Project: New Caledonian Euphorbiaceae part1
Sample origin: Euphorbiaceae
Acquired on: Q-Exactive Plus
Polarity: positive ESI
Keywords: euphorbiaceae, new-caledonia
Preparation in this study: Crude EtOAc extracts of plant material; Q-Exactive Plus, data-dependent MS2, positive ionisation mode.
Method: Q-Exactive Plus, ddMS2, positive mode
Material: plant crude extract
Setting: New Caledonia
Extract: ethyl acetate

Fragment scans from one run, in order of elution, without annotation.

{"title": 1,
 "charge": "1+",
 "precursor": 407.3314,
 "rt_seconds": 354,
 "msms": [[81.0705, 473], [85.0654, 463], [95.0860, 999], [107.0859, 753], [109.1015, 847], [119.0858, 626], [121.1014, 648], [133.1013, 755], [135.1169, 471], [145.1013, 569], [147.1169, 515], [149.1327, 358], [159.1169, 657], [161.1326, 618], [163.1482, 371], [173.1327, 525], [175.1484, 506], [187.1483, 854], [189.1640, 437], [201.1639, 876], [215.1795, 469], [407.3311, 616]]}

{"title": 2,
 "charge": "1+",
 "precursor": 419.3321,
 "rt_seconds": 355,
 "msms": [[81.0705, 593], [95.0861, 949], [105.0703, 416], [107.0860, 691], [109.1017, 824], [119.0859, 638], [121.1015, 783], [133.1014, 830], [135.0807, 502], [135.1170, 540], [137.0963, 898], [145.1013, 559], [147.1170, 693], [159.1171, 660], [161.1327, 697], [173.1327, 614], [175.1484, 634], [185.1326, 414], [187.1483, 684], [189.1640, 562], [201.1641, 544], [419.3313, 999]]}

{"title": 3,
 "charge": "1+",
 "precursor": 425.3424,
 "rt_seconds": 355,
 "msms": [[81.0706, 453], [85.0654, 736], [95.0860, 999], [107.0861, 565], [109.1017, 829], [119.0858, 415], [121.1016, 740], [133.1013, 568], [135.1170, 594], [145.1015, 561], [147.1172, 682], [149.1329, 457], [159.1171, 489], [161.1327, 758], [163.1482, 457], [173.1329, 499], [175.1486, 442], [187.1486, 829], [189.1643, 570], [201.1640, 938], [215.1798, 447], [407.3311, 488]]}

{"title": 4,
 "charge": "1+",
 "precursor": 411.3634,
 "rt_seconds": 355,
 "msms": [[81.0706, 423], [95.0862, 999], [107.0861, 399], [109.1017, 654], [119.0860, 220], [121.1017, 486], [123.1173, 329], [133.1016, 231], [135.1172, 455], [147.1171, 221], [149.1329, 534], [161.1329, 265], [163.1484, 498], [175.1485, 260], [177.1281, 233], [177.1641, 586], [189.1644, 276], [191.1799, 201], [203.1799, 208], [205.1956, 185], [281.1365, 221], [411.3643, 268]]}

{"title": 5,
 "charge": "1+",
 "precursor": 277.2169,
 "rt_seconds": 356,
 "msms": [[55.0551, 319], [67.0550, 774], [69.0706, 731], [71.0863, 229], [79.0549, 632], [81.0342, 737], [81.0706, 871], [83.0498, 230], [91.0548, 325], [93.0705, 999], [95.0497, 636], [95.0861, 414], [105.0704, 368], [107.0861, 624], [109.1017, 350], [119.0860, 305], [121.1016, 349], [133.1015, 382], [147.1170, 300], [151.1122, 398], [165.1278, 290], [277.2167, 501]]}

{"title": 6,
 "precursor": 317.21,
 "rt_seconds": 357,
 "msms": [[69.0707, 68], [88.0760, 103], [95.0862, 91], [106.0864, 223], [113.9643, 102], [116.9717, 74], [121.1009, 64], [310.2693, 68], [317.2094, 999]]}

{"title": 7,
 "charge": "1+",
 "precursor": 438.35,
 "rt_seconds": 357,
 "msms": [[81.0705, 617], [93.0704, 338], [95.0860, 999], [105.0703, 376], [107.0860, 732], [109.1016, 836], [119.0858, 546], [121.1015, 752], [123.1170, 342], [133.1014, 759], [135.1171, 646], [145.1013, 394], [147.1170, 560], [149.1327, 476], [159.1170, 442], [161.1326, 530], [173.1328, 338], [175.1482, 446], [187.1483, 472], [189.1639, 470], [201.1640, 446], [203.1798, 423]]}

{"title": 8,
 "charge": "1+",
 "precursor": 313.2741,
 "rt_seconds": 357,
 "msms": [[55.0550, 75], [57.0342, 261], [57.0706, 999], [58.0738, 26], [67.0549, 137], [69.0705, 180], [71.0862, 709], [81.0705, 231], [83.0861, 210], [85.0653, 26], [85.1017, 456], [89.0602, 69], [91.0547, 28], [95.0860, 398], [97.1017, 97], [103.0759, 51], [109.1015, 200], [121.1013, 31], [123.1169, 58], [218.8686, 42], [257.2480, 36], [313.2749, 120]]}

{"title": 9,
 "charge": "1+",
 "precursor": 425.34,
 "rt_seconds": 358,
 "msms": [[81.0704, 426], [85.0653, 676], [95.0860, 868], [107.0859, 639], [109.1015, 913], [119.0857, 438], [121.1014, 653], [123.1171, 478], [133.1014, 999], [135.1170, 525], [145.1012, 510], [147.1169, 637], [149.1327, 399], [159.1170, 490], [161.1326, 784], [163.1481, 371], [173.1326, 432], [175.1482, 429], [187.1482, 593], [189.1639, 373], [201.1639, 610], [215.1795, 356]]}

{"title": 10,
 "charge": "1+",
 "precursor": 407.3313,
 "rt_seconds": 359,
 "msms": [[81.0704, 465], [95.0859, 999], [107.0858, 794], [109.1014, 915], [119.0857, 694], [121.1013, 923], [133.1012, 671], [135.1169, 542], [145.1012, 776], [147.1168, 647], [149.1325, 484], [159.1169, 603], [161.1324, 754], [163.1481, 427], [173.1325, 487], [175.1482, 519], [187.1481, 859], [189.1638, 455], [201.1638, 753], [203.1795, 440], [205.1588, 470], [407.3301, 469]]}

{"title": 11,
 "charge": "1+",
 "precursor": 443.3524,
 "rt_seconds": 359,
 "msms": [[69.0706, 454], [81.0705, 661], [93.0701, 322], [95.0860, 999], [105.0701, 245], [107.0858, 618], [109.1015, 833], [119.0855, 299], [121.1016, 704], [123.1176, 399], [133.1010, 482], [135.1171, 435], [145.1010, 273], [147.1164, 423], [149.1325, 289], [159.1174, 361], [161.1324, 367], [173.1322, 295], [175.1482, 318], [187.1481, 294], [189.1634, 281], [201.1635, 261]]}

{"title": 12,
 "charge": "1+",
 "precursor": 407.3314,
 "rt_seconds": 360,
 "msms": [[81.0704, 439], [95.0860, 797], [107.0858, 783], [109.1015, 812], [119.0858, 671], [121.1014, 814], [133.1013, 688], [135.1168, 593], [145.1012, 814], [147.1168, 728], [149.1324, 473], [159.1168, 639], [161.1325, 914], [163.1482, 422], [173.1325, 617], [175.1483, 510], [187.1481, 999], [189.1638, 569], [201.1639, 873], [205.1590, 601], [215.1793, 448], [407.3313, 972]]}

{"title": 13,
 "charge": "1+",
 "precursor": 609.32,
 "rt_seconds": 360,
 "msms": [[65.0014, 42], [169.0495, 74], [246.0916, 50], [291.0880, 58], [303.0892, 55], [307.0837, 32], [309.0990, 72], [321.1002, 34], [448.2280, 62], [464.2238, 44], [494.1973, 98], [508.2110, 35], [509.2180, 110], [510.2271, 37], [523.2332, 34], [525.2512, 598], [526.2604, 138], [527.2659, 75], [543.2620, 999], [544.2649, 146], [545.2772, 313], [546.2831, 46]]}

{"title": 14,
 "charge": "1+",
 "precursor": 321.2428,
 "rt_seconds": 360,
 "msms": [[81.0705, 220], [93.0705, 113], [95.0861, 485], [105.0702, 88], [107.0859, 265], [109.1014, 224], [119.0857, 163], [121.1015, 711], [123.1171, 78], [133.1013, 188], [135.1169, 309], [147.1170, 153], [149.1325, 132], [159.1172, 101], [161.1329, 80], [173.1326, 290], [177.1639, 85], [187.1484, 182], [189.1641, 342], [243.2109, 999], [244.2140, 104], [261.2214, 90]]}

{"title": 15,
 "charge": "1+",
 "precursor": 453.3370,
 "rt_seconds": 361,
 "msms": [[95.0859, 322], [107.0858, 272], [109.1014, 228], [119.0857, 361], [121.1014, 338], [133.1009, 360], [135.1168, 336], [145.1014, 254], [147.1169, 486], [149.1323, 227], [159.1171, 315], [161.1325, 472], [163.1479, 228], [173.1320, 340], [175.1484, 329], [187.1483, 670], [189.1639, 365], [201.1637, 999], [203.1792, 261], [205.1584, 195], [215.1790, 245], [407.3322, 421]]}

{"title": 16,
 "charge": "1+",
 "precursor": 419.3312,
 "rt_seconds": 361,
 "msms": [[81.0704, 303], [95.0859, 999], [105.0702, 283], [107.0858, 535], [109.1014, 589], [119.0857, 514], [121.1014, 444], [133.1013, 558], [135.1169, 379], [145.1012, 348], [147.1168, 412], [159.1168, 524], [161.1325, 385], [173.1324, 359], [175.1481, 285], [187.1482, 365], [189.1639, 377], [199.1482, 305], [201.1639, 353], [203.1794, 475], [215.1794, 290], [419.3304, 742]]}

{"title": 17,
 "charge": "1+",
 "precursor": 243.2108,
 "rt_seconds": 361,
 "msms": [[81.0703, 121], [93.0703, 62], [95.0859, 165], [105.0701, 82], [107.0858, 102], [109.1015, 83], [119.0857, 139], [121.1013, 132], [131.0856, 80], [133.1012, 111], [135.1167, 125], [145.1011, 131], [147.1168, 139], [149.1325, 79], [159.1167, 167], [161.1324, 91], [173.1324, 386], [187.1481, 303], [201.1636, 110], [215.1792, 46], [233.8999, 48], [243.2106, 999]]}

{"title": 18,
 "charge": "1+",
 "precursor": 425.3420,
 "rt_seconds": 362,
 "msms": [[63.8834, 248], [81.0705, 401], [93.0703, 283], [95.0860, 758], [107.0859, 590], [109.1015, 698], [119.0859, 241], [121.1015, 612], [123.1171, 356], [133.1015, 411], [135.1169, 999], [147.1170, 408], [149.1327, 357], [159.1172, 224], [161.1324, 339], [163.1485, 230], [175.1483, 274], [177.1638, 287], [187.1482, 319], [189.1639, 426], [201.1641, 244], [203.1799, 248]]}

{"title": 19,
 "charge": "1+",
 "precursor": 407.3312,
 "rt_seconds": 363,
 "msms": [[63.9153, 443], [81.0704, 519], [95.0860, 735], [105.0702, 410], [107.0859, 736], [109.1015, 796], [119.0857, 614], [121.1014, 725], [133.1012, 697], [135.1169, 616], [145.1012, 377], [147.1168, 573], [149.1326, 460], [159.1168, 447], [161.1324, 743], [173.1323, 513], [175.1481, 723], [185.1326, 390], [187.1482, 999], [189.1637, 437], [201.1637, 532], [407.3294, 716]]}

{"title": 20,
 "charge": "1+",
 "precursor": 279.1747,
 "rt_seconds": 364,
 "msms": [[81.0703, 111], [95.0859, 104], [149.0233, 171], [193.1009, 100], [195.1168, 422], [209.1326, 106], [211.1117, 722], [218.1090, 170], [219.1167, 271], [220.1233, 96], [221.0967, 302], [221.1321, 388], [223.1116, 999], [224.1151, 96], [231.1167, 104], [235.1479, 310], [236.1198, 166], [237.1272, 484], [237.1628, 147], [246.1402, 220], [261.1636, 596], [279.1744, 357]]}

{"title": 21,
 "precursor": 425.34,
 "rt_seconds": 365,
 "msms": [[81.0703, 570], [93.0703, 260], [95.0859, 999], [105.0700, 248], [107.0858, 556], [109.1014, 850], [119.0857, 366], [121.1013, 631], [123.1169, 505], [133.1011, 509], [135.1168, 615], [137.1325, 393], [147.1168, 492], [149.1325, 340], [159.1170, 256], [161.1325, 371], [175.1482, 312], [187.1481, 306], [189.1636, 472], [191.1796, 466], [203.1798, 265], [217.1949, 331]]}

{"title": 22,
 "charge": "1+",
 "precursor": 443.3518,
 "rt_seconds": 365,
 "msms": [[64.0144, 375], [69.0705, 306], [81.0704, 671], [93.0703, 326], [95.0859, 999], [105.0702, 305], [107.0858, 663], [109.1015, 791], [119.0856, 371], [121.1014, 701], [123.1171, 468], [133.1012, 502], [135.1169, 522], [137.1325, 348], [147.1169, 429], [149.1325, 375], [161.1328, 361], [175.1484, 329], [177.1640, 597], [189.1640, 561], [201.1639, 451], [203.1801, 349]]}

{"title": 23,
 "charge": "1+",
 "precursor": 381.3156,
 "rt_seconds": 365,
 "msms": [[81.0704, 430], [93.0703, 320], [95.0860, 510], [105.0702, 204], [107.0859, 481], [109.1015, 480], [119.0857, 335], [121.1014, 673], [123.1170, 294], [133.1013, 485], [135.1169, 999], [147.1168, 525], [149.1325, 398], [157.1012, 214], [159.1168, 379], [161.1325, 604], [163.1481, 203], [173.1325, 322], [175.1482, 433], [187.1482, 234], [189.1637, 253], [381.3152, 198]]}

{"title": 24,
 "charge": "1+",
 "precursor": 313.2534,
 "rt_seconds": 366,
 "msms": [[81.0706, 427], [95.0862, 392], [107.0862, 279], [109.1018, 400], [119.0861, 215], [121.1017, 332], [123.0810, 322], [123.1174, 999], [133.1016, 290], [135.1173, 201], [147.1173, 194], [161.1329, 254], [173.1328, 274], [175.1488, 295], [187.1488, 202], [189.1277, 219], [191.1436, 228], [203.1436, 341], [227.1802, 291], [239.1801, 168], [295.2428, 574], [313.2535, 596]]}

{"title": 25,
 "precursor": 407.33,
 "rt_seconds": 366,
 "msms": [[81.0706, 599], [95.0862, 865], [105.0706, 414], [107.0861, 656], [109.1018, 725], [119.0861, 589], [121.1017, 680], [123.1172, 369], [133.1017, 830], [135.1172, 499], [145.1015, 451], [147.1173, 658], [149.1328, 505], [159.1171, 463], [161.1330, 602], [163.1486, 548], [173.1328, 439], [175.1485, 470], [187.1485, 773], [189.1642, 999], [201.1643, 594], [407.3311, 806]]}

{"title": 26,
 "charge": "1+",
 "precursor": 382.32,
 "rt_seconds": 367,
 "msms": [[67.0551, 182], [81.0706, 452], [93.0705, 367], [95.0862, 448], [105.0705, 200], [107.0861, 454], [109.1018, 424], [119.0861, 304], [121.1017, 648], [123.1174, 240], [133.1016, 423], [135.1173, 999], [147.1173, 541], [149.1329, 356], [157.1016, 174], [159.1173, 330], [161.1328, 566], [163.1488, 174], [173.1330, 293], [175.1486, 347], [187.1487, 191], [189.1643, 216]]}

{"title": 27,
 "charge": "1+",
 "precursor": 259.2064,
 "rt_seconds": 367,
 "msms": [[95.0862, 374], [107.0862, 655], [109.1018, 515], [119.0861, 326], [121.1017, 634], [123.0809, 378], [123.1173, 264], [133.1015, 417], [135.1172, 349], [147.1173, 219], [151.1122, 252], [159.1173, 204], [161.1329, 291], [171.1173, 370], [173.1331, 793], [185.1330, 294], [189.1277, 400], [199.1485, 267], [201.1650, 250], [203.1435, 196], [241.1957, 679], [259.2064, 999]]}

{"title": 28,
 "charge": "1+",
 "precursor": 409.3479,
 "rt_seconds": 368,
 "msms": [[81.0706, 552], [93.0706, 287], [95.0862, 999], [105.0704, 286], [107.0862, 655], [109.1018, 859], [119.0860, 417], [121.1017, 714], [123.1174, 523], [133.1015, 586], [135.1172, 771], [147.1173, 517], [149.1329, 879], [159.1171, 292], [161.1330, 526], [163.1485, 537], [173.1332, 366], [175.1487, 558], [177.1640, 375], [187.1487, 511], [189.1642, 455], [203.1803, 351]]}

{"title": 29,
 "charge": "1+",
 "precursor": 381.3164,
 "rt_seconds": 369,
 "msms": [[81.0703, 416], [93.0702, 339], [95.0860, 676], [105.0702, 232], [107.0857, 565], [109.1014, 610], [119.0858, 348], [121.1013, 674], [123.1169, 310], [133.1012, 482], [135.1169, 999], [147.1167, 670], [149.1324, 408], [159.1169, 448], [161.1324, 611], [163.1483, 267], [173.1323, 289], [175.1481, 492], [187.1478, 240], [189.1633, 281], [363.3049, 220], [381.3155, 209]]}

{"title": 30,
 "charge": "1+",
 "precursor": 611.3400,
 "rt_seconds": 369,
 "msms": [[63.9904, 191], [115.9643, 416], [133.9744, 30], [229.0357, 54], [241.0365, 28], [243.0519, 124], [435.1794, 143], [437.1981, 28], [451.2142, 517], [452.2177, 50], [453.2302, 202], [454.2333, 28], [469.2246, 999], [470.2285, 148], [471.2414, 138], [479.2195, 224], [481.2332, 53], [523.2358, 30], [527.2678, 135], [529.2825, 465], [530.2831, 78], [587.3201, 49]]}

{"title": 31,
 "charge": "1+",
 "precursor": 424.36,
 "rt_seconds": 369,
 "msms": [[81.0704, 736], [93.0703, 319], [95.0859, 999], [105.0702, 338], [107.0858, 618], [109.1014, 894], [119.0857, 456], [121.1012, 690], [123.1169, 465], [133.1012, 497], [135.1169, 541], [137.1324, 405], [145.1011, 380], [147.1167, 477], [149.1326, 389], [159.1168, 343], [161.1327, 375], [175.1485, 332], [187.1483, 398], [189.1643, 418], [201.1637, 323], [203.1803, 320]]}

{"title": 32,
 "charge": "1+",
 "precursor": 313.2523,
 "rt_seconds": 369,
 "msms": [[64.0511, 223], [81.0704, 433], [95.0859, 400], [107.0858, 316], [109.1015, 348], [121.1014, 389], [123.0807, 304], [123.1170, 999], [133.1013, 301], [135.1167, 246], [161.1323, 237], [173.1330, 255], [175.1482, 256], [187.1479, 202], [189.1275, 218], [191.1430, 297], [203.1430, 329], [225.1635, 183], [227.1793, 344], [239.1791, 191], [295.2418, 566], [313.2527, 573]]}

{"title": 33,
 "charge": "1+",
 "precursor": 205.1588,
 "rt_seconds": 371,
 "msms": [[63.9913, 191], [69.0704, 310], [81.0704, 314], [83.0860, 243], [93.0702, 417], [95.0858, 425], [107.0858, 696], [109.1014, 498], [113.9638, 351], [121.1012, 999], [123.1168, 274], [133.1011, 383], [135.1168, 632], [145.1012, 333], [147.1167, 304], [149.0232, 213], [149.1324, 959], [161.1323, 701], [163.1114, 316], [163.1480, 517], [187.1480, 328], [205.1588, 636]]}

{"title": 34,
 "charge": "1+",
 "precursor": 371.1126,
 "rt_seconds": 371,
 "msms": [[79.0548, 150], [81.0704, 41], [107.0495, 841], [124.0521, 139], [125.0600, 53], [143.0492, 57], [152.0468, 53], [167.0703, 999], [168.0736, 42], [189.0549, 39], [217.0496, 669], [218.0524, 35], [247.0749, 46], [265.0858, 35], [268.2637, 34], [283.2644, 35], [293.0807, 60], [299.0916, 245], [310.0831, 51], [321.0761, 37], [325.1085, 43], [338.0767, 64]]}

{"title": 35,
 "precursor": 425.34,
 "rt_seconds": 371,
 "msms": [[69.0705, 251], [81.0704, 624], [93.0703, 322], [95.0860, 999], [105.0703, 259], [107.0858, 651], [109.1015, 736], [119.0858, 363], [121.1013, 665], [123.1170, 416], [133.1012, 378], [135.1170, 594], [137.1325, 342], [145.1012, 236], [147.1170, 431], [149.1326, 375], [161.1325, 403], [163.1483, 309], [175.1486, 270], [189.1642, 312], [203.1797, 254], [217.1951, 247]]}

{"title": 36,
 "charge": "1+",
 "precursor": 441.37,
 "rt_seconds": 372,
 "msms": [[81.0704, 619], [93.0703, 298], [95.0859, 999], [105.0701, 296], [107.0859, 633], [109.1015, 811], [119.0857, 500], [121.1014, 626], [123.1170, 508], [133.1013, 490], [135.1169, 575], [137.1326, 371], [145.1012, 367], [147.1169, 496], [149.1326, 430], [159.1167, 390], [161.1325, 420], [173.1326, 362], [175.1481, 349], [187.1486, 334], [189.1644, 342], [201.1640, 395]]}

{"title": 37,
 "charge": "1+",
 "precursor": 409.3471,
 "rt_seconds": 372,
 "msms": [[63.8841, 304], [81.0704, 643], [93.0703, 342], [95.0859, 999], [107.0859, 681], [109.1015, 840], [119.0857, 406], [121.1014, 705], [123.1170, 485], [133.1013, 579], [135.1169, 651], [137.1326, 332], [145.1013, 280], [147.1168, 443], [149.1325, 659], [161.1324, 451], [163.1483, 429], [173.1325, 339], [175.1482, 485], [187.1482, 405], [189.1637, 452], [201.1638, 277]]}

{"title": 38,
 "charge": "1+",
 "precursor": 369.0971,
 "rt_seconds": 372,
 "msms": [[147.1165, 36], [219.0803, 526], [220.0836, 46], [247.0753, 999], [248.0788, 86], [250.0629, 47], [263.0697, 84], [264.0776, 169], [265.0856, 262], [275.0706, 49], [291.0650, 396], [292.0709, 63], [293.0804, 73], [294.0528, 36], [307.0598, 85], [308.0678, 39], [309.0753, 148], [319.0601, 180], [322.0464, 70], [337.0705, 873], [338.0753, 143], [351.0856, 92]]}

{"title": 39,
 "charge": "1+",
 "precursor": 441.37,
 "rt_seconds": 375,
 "msms": [[81.0704, 540], [93.0703, 228], [95.0859, 627], [107.0858, 406], [109.1014, 403], [119.0857, 305], [121.1013, 497], [123.1169, 999], [133.1012, 368], [135.1169, 465], [137.1325, 310], [145.1010, 256], [147.1168, 340], [149.1325, 382], [159.1170, 245], [161.1324, 315], [173.1325, 250], [187.1479, 277], [201.1637, 307], [227.1791, 404], [229.1947, 238], [257.2263, 270]]}

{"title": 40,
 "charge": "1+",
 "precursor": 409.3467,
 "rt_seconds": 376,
 "msms": [[81.0703, 733], [93.0701, 368], [95.0858, 999], [105.0701, 419], [107.0857, 648], [109.1013, 865], [119.0855, 527], [121.1012, 741], [123.1168, 631], [133.1010, 575], [135.1167, 953], [145.1010, 463], [147.1165, 531], [149.1322, 537], [161.1322, 539], [163.1478, 377], [175.1477, 390], [187.1479, 506], [189.1636, 436], [201.1634, 398], [203.1793, 359], [213.1635, 694]]}

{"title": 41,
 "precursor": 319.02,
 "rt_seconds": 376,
 "msms": [[63.9245, 37], [63.9283, 36], [118.0413, 49], [135.0436, 31], [154.9999, 28], [182.9952, 62], [192.9789, 102], [210.9898, 999], [211.9932, 56], [224.9689, 60], [229.0010, 58], [234.0059, 110]]}

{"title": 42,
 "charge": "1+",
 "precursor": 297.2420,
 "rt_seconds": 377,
 "msms": [[55.0549, 71], [57.0341, 67], [57.0705, 265], [67.0548, 193], [69.0704, 148], [71.0860, 211], [81.0703, 351], [83.0859, 106], [93.0703, 116], [95.0858, 412], [97.1016, 105], [107.0855, 116], [109.1014, 247], [121.1012, 146], [123.1169, 107], [135.1167, 118], [161.1326, 107], [169.1584, 220], [173.1323, 119], [175.1478, 108], [183.1377, 999], [251.2367, 67]]}

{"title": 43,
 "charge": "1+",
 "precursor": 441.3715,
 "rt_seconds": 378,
 "msms": [[81.0704, 461], [95.0859, 558], [107.0857, 303], [109.1015, 337], [119.0858, 150], [121.1013, 372], [123.1170, 999], [133.1012, 275], [135.1169, 396], [137.1325, 404], [145.1015, 188], [147.1168, 258], [149.1325, 278], [159.1167, 163], [161.1324, 240], [173.1326, 227], [175.1485, 157], [187.1482, 243], [201.1636, 255], [227.1794, 326], [229.1954, 240], [257.2261, 261]]}

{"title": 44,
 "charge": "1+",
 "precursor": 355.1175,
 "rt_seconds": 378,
 "msms": [[285.0756, 26], [289.0700, 9], [293.0803, 9], [294.0871, 15], [301.0706, 140], [302.0740, 15], [309.1119, 12], [311.0913, 55], [313.0707, 82], [313.1070, 30], [314.0742, 11], [322.0837, 22], [325.0693, 9], [326.0785, 36], [327.0854, 30], [327.1228, 22], [337.1070, 79], [338.1113, 10], [339.0868, 33], [340.0939, 185], [341.0978, 20], [355.1176, 999]]}

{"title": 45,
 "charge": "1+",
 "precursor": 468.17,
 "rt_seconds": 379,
 "msms": [[233.0809, 43], [234.0883, 161], [235.0925, 32], [418.1402, 21], [419.1086, 21], [420.1198, 51], [421.1280, 999], [422.1313, 423], [423.1350, 43], [435.1436, 102], [436.1478, 45], [449.1594, 36], [468.1735, 851]]}

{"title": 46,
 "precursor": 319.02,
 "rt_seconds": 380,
 "msms": [[65.0216, 23], [118.0414, 37], [135.0440, 25], [154.9996, 31], [182.9947, 68], [192.9789, 101], [210.9896, 999], [211.9924, 47], [224.9686, 50], [229.0000, 63], [234.0054, 118]]}

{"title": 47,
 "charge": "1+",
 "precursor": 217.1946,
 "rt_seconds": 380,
 "msms": [[67.0547, 58], [69.0704, 138], [81.0703, 229], [83.0859, 87], [93.0702, 128], [95.0858, 574], [105.0700, 203], [107.0857, 281], [109.1013, 529], [119.0855, 303], [121.1012, 426], [123.1168, 235], [133.1011, 296], [135.1167, 219], [147.1166, 426], [159.1165, 94], [160.1204, 50], [161.1323, 614], [175.1479, 210], [189.1634, 77], [199.1478, 62], [217.1949, 999]]}

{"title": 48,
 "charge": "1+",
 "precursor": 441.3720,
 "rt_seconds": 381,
 "msms": [[63.8973, 208], [81.0704, 479], [95.0859, 596], [107.0858, 336], [109.1015, 371], [119.0857, 199], [121.1015, 366], [123.1170, 999], [133.1012, 276], [135.1168, 361], [137.1325, 356], [145.1012, 185], [147.1168, 295], [149.1324, 290], [161.1325, 258], [173.1322, 220], [175.1484, 180], [187.1483, 254], [201.1638, 272], [227.1794, 322], [229.1950, 251], [257.2264, 296]]}

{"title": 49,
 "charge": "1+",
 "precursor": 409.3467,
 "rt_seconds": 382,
 "msms": [[81.0704, 585], [85.0653, 453], [95.0859, 999], [107.0858, 618], [109.1014, 705], [119.0857, 407], [121.1013, 746], [123.1169, 573], [133.1011, 532], [135.1168, 725], [137.1324, 431], [145.1012, 423], [147.1167, 554], [149.1324, 447], [161.1325, 536], [163.1481, 381], [175.1480, 372], [187.1481, 520], [189.1637, 435], [201.1636, 470], [203.1794, 441], [205.1949, 386]]}

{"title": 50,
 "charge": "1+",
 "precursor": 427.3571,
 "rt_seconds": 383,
 "msms": [[81.0704, 563], [85.0653, 489], [95.0859, 999], [107.0858, 519], [109.1014, 512], [119.0857, 413], [121.1012, 775], [123.1169, 991], [133.1012, 473], [135.1167, 470], [145.1012, 377], [147.1167, 505], [149.1323, 389], [159.1168, 429], [173.1323, 376], [187.1481, 420], [189.1637, 444], [213.1637, 604], [215.1794, 558], [231.1744, 439], [243.2106, 622], [271.2054, 405]]}

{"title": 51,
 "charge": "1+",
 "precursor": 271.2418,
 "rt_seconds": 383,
 "msms": [[81.0703, 273], [93.0702, 111], [95.0858, 477], [105.0700, 112], [107.0857, 244], [109.1013, 470], [119.0856, 185], [121.1012, 268], [123.1168, 254], [133.1010, 166], [135.1167, 245], [147.1166, 235], [149.1323, 374], [161.1323, 388], [163.1479, 265], [173.1321, 96], [175.1479, 404], [187.1481, 138], [189.1636, 216], [201.1637, 280], [215.1792, 257], [271.2417, 999]]}

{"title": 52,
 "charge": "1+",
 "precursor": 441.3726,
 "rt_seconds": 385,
 "msms": [[81.0704, 459], [95.0859, 617], [105.0703, 193], [107.0858, 310], [109.1015, 407], [119.0857, 198], [121.1013, 365], [123.1170, 999], [133.1012, 353], [135.1169, 361], [137.1324, 443], [145.1011, 202], [147.1169, 310], [149.1324, 301], [159.1168, 212], [161.1324, 244], [173.1324, 260], [187.1481, 290], [201.1634, 264], [227.1793, 265], [229.1954, 235], [257.2263, 204]]}

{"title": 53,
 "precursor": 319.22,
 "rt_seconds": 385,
 "msms": [[63.9171, 121], [95.0859, 20], [116.9721, 36], [118.0414, 33], [135.0438, 28], [182.9951, 64], [192.9791, 102], [210.9901, 999], [211.9933, 71], [224.9692, 44], [229.0000, 61], [234.0060, 141]]}

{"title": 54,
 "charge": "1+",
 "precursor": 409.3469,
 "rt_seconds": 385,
 "msms": [[81.0704, 520], [85.0653, 451], [95.0860, 999], [107.0859, 628], [109.1015, 727], [119.0858, 442], [121.1014, 821], [123.1171, 497], [133.1013, 503], [135.1169, 717], [145.1011, 379], [147.1169, 456], [149.1325, 402], [159.1168, 406], [161.1324, 463], [173.1327, 340], [175.1480, 356], [187.1482, 537], [189.1640, 388], [201.1639, 579], [203.1795, 474], [205.1955, 358]]}

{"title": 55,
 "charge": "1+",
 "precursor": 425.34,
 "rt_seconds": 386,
 "msms": [[63.9168, 377], [69.0705, 281], [81.0704, 638], [93.0703, 359], [95.0860, 999], [96.0893, 309], [105.0703, 301], [107.0859, 639], [109.1015, 739], [119.0858, 472], [121.1014, 691], [123.1171, 455], [133.1013, 602], [135.1170, 490], [137.1326, 354], [147.1168, 398], [149.1331, 278], [161.1330, 365], [175.1485, 313], [189.1637, 314], [202.1674, 282], [203.1794, 352]]}

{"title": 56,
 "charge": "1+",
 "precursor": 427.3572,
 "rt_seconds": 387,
 "msms": [[64.0041, 233], [69.0705, 260], [81.0704, 564], [83.0860, 285], [93.0704, 282], [95.0859, 999], [97.1016, 314], [107.0858, 722], [109.1014, 733], [119.0857, 289], [121.1013, 863], [123.1170, 397], [133.1013, 382], [135.1168, 457], [147.1168, 359], [149.1325, 414], [161.1325, 294], [163.1484, 239], [175.1482, 304], [177.1638, 909], [189.1639, 414], [203.1797, 384]]}

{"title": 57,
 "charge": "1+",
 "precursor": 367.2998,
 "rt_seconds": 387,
 "msms": [[81.0703, 245], [93.0703, 234], [95.0859, 338], [105.0701, 294], [107.0857, 332], [109.1014, 283], [119.0856, 345], [121.1012, 321], [123.1169, 151], [133.1012, 308], [135.1168, 327], [145.1010, 209], [147.1167, 999], [149.1324, 235], [159.1167, 165], [161.1323, 524], [173.1321, 136], [175.1480, 159], [187.1478, 169], [189.1636, 199], [201.1638, 148], [367.2991, 183]]}

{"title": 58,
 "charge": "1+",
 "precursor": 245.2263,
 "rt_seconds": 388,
 "msms": [[67.0548, 159], [69.0705, 222], [81.0704, 621], [83.0860, 165], [93.0703, 327], [95.0859, 999], [97.1015, 297], [105.0702, 136], [107.0858, 513], [109.1014, 555], [121.1013, 562], [123.1169, 380], [133.1013, 173], [135.1168, 943], [137.1324, 220], [147.1167, 198], [149.1324, 964], [161.1324, 362], [163.1480, 512], [175.1481, 428], [189.1636, 454], [245.2262, 689]]}

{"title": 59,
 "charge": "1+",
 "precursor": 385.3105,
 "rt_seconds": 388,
 "msms": [[69.0705, 243], [81.0704, 576], [83.0860, 275], [93.0703, 327], [95.0859, 768], [105.0702, 411], [107.0859, 602], [109.1014, 603], [119.0857, 922], [121.1013, 999], [123.1170, 390], [133.1012, 497], [135.1169, 553], [145.1013, 303], [147.1168, 893], [149.1323, 307], [159.1169, 309], [161.1323, 513], [187.1481, 381], [189.1640, 427], [201.1639, 371], [353.0154, 388]]}

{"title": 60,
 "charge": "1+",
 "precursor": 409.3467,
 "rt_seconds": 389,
 "msms": [[81.0703, 569], [95.0858, 999], [107.0857, 556], [109.1013, 770], [119.0856, 399], [121.1012, 650], [123.1169, 473], [133.1011, 362], [135.1168, 538], [137.1325, 361], [145.1009, 366], [147.1167, 453], [149.1322, 414], [159.1167, 310], [161.1323, 416], [163.1478, 327], [173.1321, 280], [175.1480, 294], [187.1479, 386], [189.1633, 346], [201.1639, 311], [203.1794, 336]]}

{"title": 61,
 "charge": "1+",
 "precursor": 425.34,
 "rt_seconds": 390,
 "msms": [[69.0705, 254], [81.0704, 635], [93.0702, 316], [95.0859, 999], [105.0702, 267], [107.0858, 642], [109.1014, 712], [119.0856, 392], [121.1012, 630], [123.1169, 497], [133.1011, 403], [135.1168, 456], [137.1324, 362], [145.1009, 264], [147.1168, 487], [149.1324, 345], [161.1324, 396], [163.1479, 241], [175.1484, 268], [189.1639, 289], [201.1638, 283], [203.1799, 251]]}

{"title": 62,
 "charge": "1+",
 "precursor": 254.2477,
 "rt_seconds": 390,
 "msms": [[55.0549, 241], [57.0706, 544], [67.0548, 168], [69.0705, 879], [71.0861, 299], [81.0704, 369], [83.0860, 999], [93.0703, 169], [95.0859, 381], [97.0651, 225], [97.1015, 780], [100.0760, 297], [107.0858, 232], [109.1015, 266], [111.0806, 216], [111.1170, 268], [114.0915, 265], [121.1013, 310], [135.1168, 334], [149.1324, 242], [219.2105, 241], [254.2472, 208]]}

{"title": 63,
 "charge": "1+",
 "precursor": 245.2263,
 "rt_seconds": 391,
 "msms": [[63.9485, 163], [69.0705, 243], [81.0704, 637], [83.0860, 147], [93.0703, 291], [95.0859, 899], [97.1015, 227], [107.0858, 503], [109.1015, 561], [119.0857, 130], [121.1014, 489], [123.1170, 357], [133.1011, 176], [135.1169, 828], [137.1324, 214], [147.1168, 225], [149.1324, 999], [161.1324, 330], [163.1480, 461], [175.1481, 373], [189.1637, 428], [245.2263, 716]]}
